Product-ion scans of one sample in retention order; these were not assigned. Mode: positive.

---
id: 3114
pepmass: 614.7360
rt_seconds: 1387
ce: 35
mzs: [254.7982, 344.6692, 356.3622, 357.0621, 402.3114, 434.8533, 497.9514, 577.9623, 579.1554, 596.0623]
intensities: [272, 444, 399, 617, 410, 756, 1000, 152, 548, 708]

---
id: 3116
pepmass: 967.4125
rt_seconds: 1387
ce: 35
mzs: [904.8537, 923.8539, 931.3961, 948.5921, 950.0030]
intensities: [620, 244, 540, 101, 1000]

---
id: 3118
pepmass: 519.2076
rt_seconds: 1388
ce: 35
mzs: [281.1094, 435.8692, 440.2620, 472.9808, 482.8038]
intensities: [955, 290, 135, 1000, 203]

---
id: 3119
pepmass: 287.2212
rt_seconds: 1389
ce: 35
mzs: [83.9838, 110.9863, 128.9603, 148.0029, 149.1492, 163.2085, 173.2198, 189.2170, 196.9950, 199.1182, 201.1711, 203.1878, 213.2144, 217.2185, 223.0058, 225.0614, 229.2358, 241.0034, 242.9362, 245.9276, 259.2219, 264.9293, 269.2623, 270.0643, 271.1158]
intensities: [55, 48, 40, 29, 43, 34, 78, 45, 84, 276, 41, 38, 25, 22, 22, 162, 68, 39, 25, 210, 41, 26, 1000, 84, 88]

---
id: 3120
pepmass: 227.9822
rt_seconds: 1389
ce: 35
mzs: [185.0427, 186.8150, 200.0783]
intensities: [37, 1000, 21]

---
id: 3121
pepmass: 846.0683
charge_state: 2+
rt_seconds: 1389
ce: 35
mzs: [403.5489, 461.6636, 632.7997, 707.7841, 755.7292, 783.6468, 816.4706, 828.5143, 832.9789, 858.5687, 865.7790, 866.4272, 1645.2245]
intensities: [301, 343, 251, 354, 222, 551, 436, 91, 1000, 447, 122, 516, 153]

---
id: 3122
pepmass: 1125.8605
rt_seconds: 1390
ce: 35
mzs: [1060.3398]
intensities: [1000]

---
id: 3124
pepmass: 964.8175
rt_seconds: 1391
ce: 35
mzs: [667.2444, 919.3986, 934.4162]
intensities: [1000, 241, 502]

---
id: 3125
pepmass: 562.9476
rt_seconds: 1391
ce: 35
mzs: [334.0373, 470.3757, 506.8452, 540.4938, 562.9410]
intensities: [131, 374, 87, 1000, 187]

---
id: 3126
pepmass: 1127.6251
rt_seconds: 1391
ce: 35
mzs: [890.5105, 1025.4272, 1109.5186]
intensities: [1000, 296, 918]

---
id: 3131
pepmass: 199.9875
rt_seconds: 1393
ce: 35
mzs: [97.9249, 111.0513, 126.0085, 158.8939, 182.1805]
intensities: [30, 24, 27, 1000, 51]

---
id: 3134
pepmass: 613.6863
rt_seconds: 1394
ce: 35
mzs: [333.2271, 525.1047, 572.2446, 577.8181, 604.0386]
intensities: [143, 532, 144, 1000, 180]

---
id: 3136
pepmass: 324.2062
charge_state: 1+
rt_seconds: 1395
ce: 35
mzs: [212.1361, 268.1724]
intensities: [24, 1000]

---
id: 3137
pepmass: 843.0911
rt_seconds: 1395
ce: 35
mzs: [708.7197, 834.7952]
intensities: [60, 1000]

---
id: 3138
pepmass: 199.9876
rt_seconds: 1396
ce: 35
mzs: [83.0649, 111.9658, 139.9433, 158.9284, 171.1337, 172.1908, 176.8093, 182.1517]
intensities: [34, 33, 25, 1000, 39, 32, 23, 84]

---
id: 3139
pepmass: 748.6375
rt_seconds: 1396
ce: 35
mzs: [464.5935, 615.4284, 637.7571]
intensities: [922, 1000, 655]

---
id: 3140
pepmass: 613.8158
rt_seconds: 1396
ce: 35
mzs: [281.0546, 357.2335, 535.7770, 541.3384, 549.3914, 568.2821, 572.1954, 572.8781, 575.7400, 578.4069, 584.3276, 585.1738, 585.9882, 592.3860]
intensities: [423, 270, 336, 705, 1000, 687, 724, 702, 255, 410, 764, 358, 715, 245]

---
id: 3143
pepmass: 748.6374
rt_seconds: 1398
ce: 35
mzs: [488.2633, 673.2212, 702.6926, 708.1210, 730.3115]
intensities: [135, 1000, 302, 280, 142]

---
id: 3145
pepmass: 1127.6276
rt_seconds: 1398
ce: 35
mzs: [1036.4387, 1064.8232, 1086.4270]
intensities: [282, 1000, 757]

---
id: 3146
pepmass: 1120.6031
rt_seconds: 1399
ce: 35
mzs: [514.1015]
intensities: [1000]

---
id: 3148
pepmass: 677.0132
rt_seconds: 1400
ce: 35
mzs: [581.0038, 630.8144]
intensities: [1000, 409]

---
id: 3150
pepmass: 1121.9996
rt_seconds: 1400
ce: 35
mzs: [514.1014, 554.4113, 555.3405, 667.0944, 758.2144, 765.9413, 778.5361, 869.5154, 870.7224, 878.2954, 878.9856, 889.9570, 891.4028, 990.1396, 991.3196, 1121.9924]
intensities: [20, 77, 30, 36, 304, 36, 55, 27, 94, 83, 77, 199, 137, 1000, 243, 570]

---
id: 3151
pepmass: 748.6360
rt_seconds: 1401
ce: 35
mzs: [722.2341]
intensities: [1000]

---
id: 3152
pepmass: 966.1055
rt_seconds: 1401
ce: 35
mzs: [412.7466, 815.2714, 938.2278]
intensities: [75, 252, 1000]

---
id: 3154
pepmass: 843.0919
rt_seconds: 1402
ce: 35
mzs: [465.3596, 699.9563, 767.4394, 821.4442, 824.4011]
intensities: [46, 556, 297, 1000, 296]

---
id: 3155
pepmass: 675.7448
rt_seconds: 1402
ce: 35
mzs: [489.7571, 593.5790, 637.7208, 666.3742]
intensities: [96, 165, 285, 1000]

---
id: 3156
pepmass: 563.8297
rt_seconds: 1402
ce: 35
mzs: [438.9985, 523.9557, 545.8686]
intensities: [1000, 130, 386]

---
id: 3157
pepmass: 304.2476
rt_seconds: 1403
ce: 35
mzs: [133.9233, 218.9490, 246.2450, 258.8111, 259.7617, 260.8661, 262.8534, 263.9343, 269.1372, 280.7593, 281.9368, 283.9780, 285.2345, 287.1626]
intensities: [23, 68, 114, 190, 64, 39, 709, 280, 44, 42, 72, 54, 167, 1000]

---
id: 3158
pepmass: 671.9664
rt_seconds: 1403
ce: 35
mzs: [334.7008, 415.2551, 590.4294, 602.9059, 614.0005, 651.7062, 654.5593]
intensities: [468, 271, 194, 284, 1000, 426, 232]

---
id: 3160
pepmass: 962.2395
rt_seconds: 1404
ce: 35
mzs: [299.9752, 579.9492, 918.7998, 943.7800, 951.4850, 960.4487]
intensities: [1000, 53, 220, 194, 561, 420]

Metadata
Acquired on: LTQ-FT (Thermo Fisher Scientific)
Sample: a blank or control run
Project: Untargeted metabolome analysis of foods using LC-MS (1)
